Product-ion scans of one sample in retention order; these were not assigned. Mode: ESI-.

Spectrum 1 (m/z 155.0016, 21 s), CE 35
    m/z (Th)            I
     59.0135          999
     76.9696           27

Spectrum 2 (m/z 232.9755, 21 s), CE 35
    m/z (Th)            I
     55.9813           92
     59.0135          999
     84.8736           98
    149.9831          124
    149.9894           95
    150.0142          122
    154.9466          336
    161.0603          135

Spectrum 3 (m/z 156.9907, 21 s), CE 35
    m/z (Th)            I
     59.0135          999

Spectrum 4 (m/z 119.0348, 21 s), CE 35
    m/z (Th)            I
     59.0135          999

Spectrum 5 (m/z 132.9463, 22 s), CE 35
    m/z (Th)            I
     59.0135          999
     69.0906          160
     72.9618          195
     99.9540          171

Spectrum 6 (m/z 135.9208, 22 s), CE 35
    m/z (Th)            I
     55.9716          251
     61.9879          999
     61.9896          229
    110.8894          223

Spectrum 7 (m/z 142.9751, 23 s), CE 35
    m/z (Th)            I
     59.0135          999
     60.0168           21

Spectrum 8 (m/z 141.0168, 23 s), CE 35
    m/z (Th)            I
     59.0135          999

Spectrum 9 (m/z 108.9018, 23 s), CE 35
    m/z (Th)            I
     53.1939          900
     53.8141          999
     54.3481          793
     69.8268          899

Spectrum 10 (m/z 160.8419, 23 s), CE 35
    m/z (Th)            I
     59.0134          149
     61.9879          115
     72.0235           97
     87.1006          101
    103.9972           98
    106.9687          120
    146.1783           92
    160.8418          999

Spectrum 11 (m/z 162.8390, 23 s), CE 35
    m/z (Th)            I
     58.0389          120
     61.9880          327
     76.9371          109
     85.0045          103
     87.1054           99
    132.9480          107
    162.8387          999

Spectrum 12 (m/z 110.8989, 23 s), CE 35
    m/z (Th)            I
     58.4921          796
     60.5735          984
     80.8214          810
     93.0141          999

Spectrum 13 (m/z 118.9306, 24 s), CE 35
    m/z (Th)            I
     59.0135          999

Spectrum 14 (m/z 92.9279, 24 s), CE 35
    m/z (Th)            I
     59.0134          607
     59.4487          352
     65.0139          999
     65.3980          401
     86.4693          397

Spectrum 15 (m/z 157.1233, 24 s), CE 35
    m/z (Th)            I
     59.0135          999

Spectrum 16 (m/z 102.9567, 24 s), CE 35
    m/z (Th)            I
     59.0135          999
     63.9324          575
     68.9060          513
     99.0731          717

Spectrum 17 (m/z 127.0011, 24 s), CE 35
    m/z (Th)            I
     59.0135          999
     79.9806           99
     89.1241           90
    119.9840           91

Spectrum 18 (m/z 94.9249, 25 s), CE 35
    m/z (Th)            I
     52.6315          800
     57.3164          803
     63.8997          800
     76.9697          944
     82.6880          999
     84.8148          833

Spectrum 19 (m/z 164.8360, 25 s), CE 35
    m/z (Th)            I
    104.9882          379
    105.8763          343
    121.0290          419
    164.8356          999

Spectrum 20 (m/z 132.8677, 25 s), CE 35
    m/z (Th)            I
     51.3098          199
     51.3561          185
     58.0688          186
     59.0135          999
     65.2985          165
     81.3672          181
     81.6557          151
     84.3219          171
     91.3414          195
    124.4162          203
    132.8672          582

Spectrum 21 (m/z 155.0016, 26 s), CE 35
    m/z (Th)            I
     59.0135          999

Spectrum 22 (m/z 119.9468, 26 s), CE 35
    m/z (Th)            I
     59.0135          999
     60.0168           68

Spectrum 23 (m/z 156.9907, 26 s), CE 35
    m/z (Th)            I
     59.0135          999

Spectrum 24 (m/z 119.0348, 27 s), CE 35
    m/z (Th)            I
     59.0135          999

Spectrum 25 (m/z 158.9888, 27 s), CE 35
    m/z (Th)            I
     59.0135          999
     60.0168           32
     61.0176           44

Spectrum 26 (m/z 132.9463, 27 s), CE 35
    m/z (Th)            I
     56.9700          171
     59.0134          999
     90.9070          202

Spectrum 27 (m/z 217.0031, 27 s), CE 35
    m/z (Th)            I
     52.4317          107
     55.6597          103
     55.6862          109
     58.0438          107
     59.0136          999
     65.5121          106
     65.8151          117
     66.2802          115
    113.4148          106
    150.5304          116
    173.5546          391
    174.9919          169
    184.3769          101
    188.2488          105

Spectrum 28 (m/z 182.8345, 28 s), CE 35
    m/z (Th)            I
     68.3188          176
     78.3097          182
     82.8006          175
    108.9014          999
    145.1129          194
    158.5988          204
    160.7460          195
    169.5422          174
    173.5536          449

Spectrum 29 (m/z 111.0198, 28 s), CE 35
    m/z (Th)            I
     58.1016          582
     59.6319          621
     65.8181          661
     77.4752          679
     88.4517          719
    111.0195          999

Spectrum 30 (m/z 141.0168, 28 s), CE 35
    m/z (Th)            I
     59.0135          999

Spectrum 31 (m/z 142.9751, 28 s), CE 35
    m/z (Th)            I
     59.0135          999

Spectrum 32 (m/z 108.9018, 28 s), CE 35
    m/z (Th)            I
     54.0875          999
     80.9330          837
     93.6115          798

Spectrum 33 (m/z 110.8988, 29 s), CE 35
    m/z (Th)            I
     52.9657          999
     55.0285          997
     60.0758          957
    110.8983          903

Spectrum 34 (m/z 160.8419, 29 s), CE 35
    m/z (Th)            I
     61.9879          124
    122.1476          133
    123.1415          107
    148.0497          125
    160.8417          999

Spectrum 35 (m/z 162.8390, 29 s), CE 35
    m/z (Th)            I
     65.6357           94
     77.4461          102
    109.7096          104
    119.0499          100
    119.3418           87
    119.8167           98
    125.2298          103
    125.2346          105
    162.8387          999

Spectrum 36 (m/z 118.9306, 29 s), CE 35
    m/z (Th)            I
     59.0135          999

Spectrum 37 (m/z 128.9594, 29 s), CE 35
    m/z (Th)            I
     51.2859          813
     55.4803          779
     63.3565          946
     80.2141          846
    107.5698          850
    111.9930          999

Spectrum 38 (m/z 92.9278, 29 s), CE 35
    m/z (Th)            I
     54.2873          474
     55.6768          598
     58.0663          489
     58.6186          443
     59.0134          986
     65.0140          999

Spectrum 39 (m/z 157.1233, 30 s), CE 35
    m/z (Th)            I
     59.0135          999

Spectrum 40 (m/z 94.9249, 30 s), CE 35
    m/z (Th)            I
     61.0680          838
     63.2844          807
     66.9669          999
     68.8718          982
     72.3099          933
     76.2856          893
     89.9244          934

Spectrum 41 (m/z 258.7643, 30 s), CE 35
    m/z (Th)            I
    108.9016          927
    110.8986          999
    152.1765          153
    153.1905          121
    178.9360          159
    199.1698          181
    212.8069          128

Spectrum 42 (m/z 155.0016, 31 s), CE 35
    m/z (Th)            I
     59.0135          999
     76.9697           26

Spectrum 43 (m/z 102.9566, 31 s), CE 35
    m/z (Th)            I
     58.9912          716
     59.0134          999
     61.0788          555
     88.1127          668

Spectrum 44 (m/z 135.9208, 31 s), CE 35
    m/z (Th)            I
     51.0441          170
     51.0496          215
     53.0431          198
     61.9881          999
     76.9294          170
     84.0862          187

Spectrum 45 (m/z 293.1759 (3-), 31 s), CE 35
    m/z (Th)            I
     61.5442           85
     79.9949           82
     90.9320           87
    110.8987          132
    115.0475           79
    178.5288           85
    183.6855           96
    220.1463          259
    221.1543          999
    236.1050          790
    269.3664           86
    285.0952           79
    293.1782          107
    555.7198           85

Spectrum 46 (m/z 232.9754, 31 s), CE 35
    m/z (Th)            I
     59.0135          999
     84.0156          140
     96.8650          130
    154.9466          226
    162.0675          220
    173.1517          131
    206.0927          119
    230.8600          134

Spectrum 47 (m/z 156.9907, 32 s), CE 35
    m/z (Th)            I
     59.0135          999

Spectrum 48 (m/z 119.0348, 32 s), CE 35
    m/z (Th)            I
     59.0136          999

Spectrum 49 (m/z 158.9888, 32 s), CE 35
    m/z (Th)            I
     59.0135          999
     60.0167           22
     61.0176           56

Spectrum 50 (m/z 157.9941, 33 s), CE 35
    m/z (Th)            I
     59.0135          999
     60.0169          290
     61.9879           42

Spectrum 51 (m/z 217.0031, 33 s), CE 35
    m/z (Th)            I
     59.0135          999
    111.9461           91
    126.9005          101
    174.9920          247

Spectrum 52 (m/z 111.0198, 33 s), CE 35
    m/z (Th)            I
     53.9888          999
     57.2895          888
     58.0986          805
     61.0573          935
     74.6278          829
     86.5372          931
     86.7555          924

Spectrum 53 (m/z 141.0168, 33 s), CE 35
    m/z (Th)            I
     59.0135          999

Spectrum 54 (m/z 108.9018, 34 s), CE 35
    m/z (Th)            I
     58.8077          770
     65.1157          764
     75.4957          999
     80.5212          900
     86.9970          817
     91.8248          763
    104.5539          847
    108.9012          945

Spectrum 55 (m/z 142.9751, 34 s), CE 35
    m/z (Th)            I
     59.0135          999

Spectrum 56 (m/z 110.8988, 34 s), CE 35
    m/z (Th)            I
     59.5874          995
     63.4203          999
     87.2802          950

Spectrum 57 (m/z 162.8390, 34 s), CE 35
    m/z (Th)            I
     52.3438          141
     52.4286          152
     55.4889          125
     61.9880          238
     69.8151          153
    109.4741          184
    124.2003          162
    125.2087          154
    134.1558          162
    162.8387          999

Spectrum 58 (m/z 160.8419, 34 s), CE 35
    m/z (Th)            I
     59.0133          202
    124.9275          118
    145.0972          108
    160.8418          999

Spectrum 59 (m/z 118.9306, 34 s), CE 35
    m/z (Th)            I
     59.0135          999

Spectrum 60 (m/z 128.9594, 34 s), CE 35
    m/z (Th)            I
     64.5581          884
     77.7746          999
     84.2474          975
     85.1532          989

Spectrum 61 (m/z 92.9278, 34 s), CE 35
    m/z (Th)            I
     59.0134          581
     59.9894          394
     64.0437          402
     65.0141          999
     82.0162          540

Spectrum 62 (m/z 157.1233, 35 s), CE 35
    m/z (Th)            I
     59.0135          999

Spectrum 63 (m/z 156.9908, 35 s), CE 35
    m/z (Th)            I
     59.0135          999

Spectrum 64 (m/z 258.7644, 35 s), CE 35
    m/z (Th)            I
     81.9805          120
     99.9468          125
    108.9017          999
    110.8987          979
    148.9550          157
    196.7881          135
    208.2058          130
    220.2568          127

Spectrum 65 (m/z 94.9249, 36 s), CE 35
    m/z (Th)            I
     64.2253          451
     72.7456          429
     76.9696          999
     91.2995          401

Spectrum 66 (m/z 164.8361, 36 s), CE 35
    m/z (Th)            I
     50.7493          472
     55.9460          465
     56.2833          465
     60.6167          626
     69.4675          542
     71.6587          487
     76.6491          478
     78.2957          520
     78.4602          461
     86.3378          581
     90.3644          504
    101.5429          558
    101.7930          658
    164.8360          999

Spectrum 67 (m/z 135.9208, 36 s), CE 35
    m/z (Th)            I
     61.9880          999
    100.3908          199
    119.6559          166

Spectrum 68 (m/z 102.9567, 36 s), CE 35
    m/z (Th)            I
     52.9576          336
     53.5492          329
     53.7677          320
     56.6291          328
     59.0134          999
     60.5952          394
     74.5760          309
     99.5736          340

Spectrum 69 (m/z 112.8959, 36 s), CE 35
    m/z (Th)            I
     53.4073          551
     54.5768          548
     68.9953          999
     86.8855          600
     91.7173          564
    100.9624          731

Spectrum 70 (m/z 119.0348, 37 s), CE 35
    m/z (Th)            I
     59.0135          999

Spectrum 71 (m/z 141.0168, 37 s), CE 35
    m/z (Th)            I
     59.0135          999

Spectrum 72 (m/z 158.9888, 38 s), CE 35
    m/z (Th)            I
     59.0135          999
     60.0168           31
     61.0176           59

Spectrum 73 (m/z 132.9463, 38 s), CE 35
    m/z (Th)            I
     59.0136          999
     60.9816          245
     65.0026          275
     73.9774          205
     86.0198          251
     88.1023          216
    103.1414          243
    112.9130          240

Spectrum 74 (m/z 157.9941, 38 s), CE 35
    m/z (Th)            I
     59.0135          999
     60.0169          293

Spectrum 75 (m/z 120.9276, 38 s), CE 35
    m/z (Th)            I
     59.0135          999
     60.0169          655
     61.0178          301
     93.0343          270

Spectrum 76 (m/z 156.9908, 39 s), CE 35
    m/z (Th)            I
     59.0135          999

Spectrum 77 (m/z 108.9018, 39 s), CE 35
    m/z (Th)            I
     50.8183          883
     54.4191          999
     62.6766          781
     89.1874          779
    102.8955          973

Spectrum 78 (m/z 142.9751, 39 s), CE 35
    m/z (Th)            I
     59.0135          999

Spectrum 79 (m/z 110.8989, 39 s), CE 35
    m/z (Th)            I
     53.1257          979
     60.2589          857
     61.4483          835
     62.3957          826
     68.5684          972
     92.0211          980
    107.5448          999
    108.4261          923

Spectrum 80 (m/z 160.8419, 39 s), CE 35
    m/z (Th)            I
     55.0744          140
     59.0134          299
     60.0168          186
     61.9879          178
     89.8822          161
     89.9343          133
    101.9521          150
    113.9893          147
    117.9498          145
    153.1392          181
    160.8415          999

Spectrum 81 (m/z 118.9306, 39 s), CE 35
    m/z (Th)            I
     59.0135          999

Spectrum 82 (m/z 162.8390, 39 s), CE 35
    m/z (Th)            I
     61.9878          173
     69.9272          122
     90.0368          126
    162.8385          999

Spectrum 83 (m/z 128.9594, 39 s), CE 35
    m/z (Th)            I
     54.0240          853
     54.0255          838
     59.5438          949
     63.2960          885
     64.5869          999
     70.3275          813
     76.7811          816

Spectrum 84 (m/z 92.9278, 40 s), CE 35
    m/z (Th)            I
     56.3189          464
     57.3001          477
     60.6526          518
     65.0141          999
     65.7180          524
     66.5942          565
     67.1580          534
     78.8458          463

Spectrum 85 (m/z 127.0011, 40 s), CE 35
    m/z (Th)            I
     55.3742           76
     58.7629           77
     59.0135          999
     59.2298           70
    109.4123           94
    115.3751           79
    122.5876           83

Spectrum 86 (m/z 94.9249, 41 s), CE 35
    m/z (Th)            I
     52.7304          851
     53.5441          821
     54.3634          786
     55.8196          777
     61.3958          849
     67.9919          892
     72.1676          817
     75.3918          770
     76.9695          999
     79.4629          865
     85.8504          788

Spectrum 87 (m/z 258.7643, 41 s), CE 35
    m/z (Th)            I
     78.0962          128
     99.1022          117
    108.9015          999
    110.8986          935
    182.0226          118
    199.1705          124

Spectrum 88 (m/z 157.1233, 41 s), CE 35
    m/z (Th)            I
     59.0135          999

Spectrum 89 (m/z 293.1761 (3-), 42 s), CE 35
    m/z (Th)            I
     62.2981          100
     93.6409           99
    110.8986          142
    119.7896           90
    161.5507           93
    220.1466          424
    221.1543          999
    236.1050          732
    249.1986           95
    293.1781          183
    361.0681          116
    487.6596           93
    776.4825          103
    821.2283           96

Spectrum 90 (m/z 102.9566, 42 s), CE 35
    m/z (Th)            I
     54.6555          626
     57.6176          645
     59.0134          999
     65.9995          609
     85.3242          575
     96.4556          685

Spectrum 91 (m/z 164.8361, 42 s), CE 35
    m/z (Th)            I
    122.0342          403
    149.9729          534
    149.9851          549
    149.9976          861
    150.0099          577
    164.8355          999

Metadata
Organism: Vibrio cholerae
MS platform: Thermo Fusion Orbitrap
Strain: N16961 background
Method: hilic neg
Material: bacterial cells
This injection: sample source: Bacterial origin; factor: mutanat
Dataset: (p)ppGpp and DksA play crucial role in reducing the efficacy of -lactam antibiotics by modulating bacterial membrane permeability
